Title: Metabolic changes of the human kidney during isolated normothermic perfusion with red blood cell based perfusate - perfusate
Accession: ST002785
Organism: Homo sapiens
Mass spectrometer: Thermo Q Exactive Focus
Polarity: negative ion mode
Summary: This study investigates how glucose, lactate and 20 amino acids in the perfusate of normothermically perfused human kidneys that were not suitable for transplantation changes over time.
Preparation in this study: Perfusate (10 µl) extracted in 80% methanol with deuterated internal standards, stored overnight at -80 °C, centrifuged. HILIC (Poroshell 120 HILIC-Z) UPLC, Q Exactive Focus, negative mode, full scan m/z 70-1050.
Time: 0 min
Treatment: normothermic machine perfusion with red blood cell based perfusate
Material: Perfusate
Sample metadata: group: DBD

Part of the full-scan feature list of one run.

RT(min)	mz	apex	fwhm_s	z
23.36	322.055	1.4e5	24	-
23.36	324.052	5.2e4	24	1
23.40	133.066	1.2e5	13	-
23.42	232.924	8.0e4	2	-
23.42	232.979	3.4e4	2	-
23.44	114.936	3.4e4	10	-
23.45	357.937	4.1e4	14	1
23.46	124.984	3.5e4	8	-
23.46	85.999	1.1e5	9	-
23.46	317.779	2.9e4	7	-
23.48	394.867	4.9e4	9	1
23.48	221.874	3.1e4	8	-
23.49	294.831	2.5e5	8	-
23.49	404.014	2.0e5	9	-
23.49	316.779	8.0e4	7	-
23.49	83.025	7.1e4	9	-
23.49	162.914	6.0e4	8	-
23.49	243.899	4.9e4	9	-
23.49	234.820	3.6e4	7	-
23.50	220.179	3.2e4	24	-
23.50	106.041	3.1e4	9	-
23.51	118.927	1.6e5	9	-
23.51	201.906	9.1e4	9	-
23.52	214.859	1.3e5	8	-
23.52	187.051	9.1e4	24	-
23.52	219.175	2.0e5	24	-
23.52	95.980	1.2e5	24	1
23.52	76.970	9.5e4	24	-
23.52	81.046	8.4e4	17	-
23.52	96.977	7.3e4	23	-
23.52	99.006	6.9e4	12	-
23.52	218.852	6.7e4	8	-
23.52	156.921	4.4e4	9	-
23.52	405.015	4.2e4	9	-
23.52	101.981	3.5e4	10	-
23.52	111.020	3.2e4	9	-
23.52	167.057	3.1e4	16	-
23.52	98.967	2.8e4	20	-
23.53	149.108	2.6e5	14	1
23.53	114.934	2.5e5	9	-
23.53	158.072	2.0e5	11	1
23.53	135.895	1.9e5	7	-
23.53	195.906	1.7e5	11	1
23.53	163.087	1.6e5	12	1
23.53	200.119	1.5e5	9	1
23.53	149.072	1.5e5	15	1
23.53	109.041	1.2e5	10	-
23.53	133.077	1.2e5	10	-
23.53	205.160	1.1e5	19	1
23.53	138.013	1.1e5	9	-
23.53	132.900	9.5e4	7	-
23.53	160.935	9.4e4	9	-
23.53	158.939	9.3e4	8	-
23.53	123.056	9.1e4	9	-
23.53	87.045	8.7e4	8	-
23.53	272.883	8.7e4	10	-
23.53	96.970	8.6e4	20	-
23.53	152.035	8.0e4	16	-
23.53	295.831	7.2e4	8	-
23.53	214.135	6.8e4	11	1
23.53	151.051	6.3e4	16	-
23.53	221.104	6.3e4	11	1
23.53	115.921	5.9e4	9	-
23.53	192.911	5.7e4	11	-
23.53	316.890	5.5e4	10	-
23.53	115.076	5.4e4	11	-
23.53	84.009	5.1e4	9	-
23.53	210.088	5.1e4	15	-
23.53	123.902	4.8e4	10	-
23.53	137.892	4.1e4	7	-
23.53	196.903	4.0e4	11	-
23.53	141.924	3.9e4	4	-
23.53	159.939	3.5e4	9	-
23.53	143.915	3.5e4	7	-
23.53	86.025	3.5e4	5	-
23.53	145.077	3.2e4	9	-
23.53	371.055	3.2e4	10	-
23.53	350.076	3.1e4	10	-
23.53	189.140	3.0e4	11	-
23.53	161.108	2.9e4	9	-
23.53	123.989	2.9e4	9	-
23.53	172.088	2.8e4	10	-
23.54	151.040	2.3e5	2	1
23.54	229.050	1.8e5	2	1
23.54	137.024	1.5e5	2	-
23.54	197.061	8.8e4	2	-
23.54	289.087	6.1e4	2	-
23.54	397.108	5.3e4	2	1
23.54	381.113	5.3e4	2	1
23.54	227.071	5.0e4	2	-
23.54	149.061	4.7e4	2	-
23.54	243.066	4.4e4	2	-
23.54	136.040	4.1e4	2	-
23.54	163.040	3.3e4	2	-
23.54	228.066	2.9e4	2	-
23.59	155.002	2.0e5	3	-
23.59	172.958	6.3e4	3	-
23.59	248.973	4.7e4	3	-
23.59	161.913	3.3e4	3	-
23.59	186.103	3.0e4	3	-
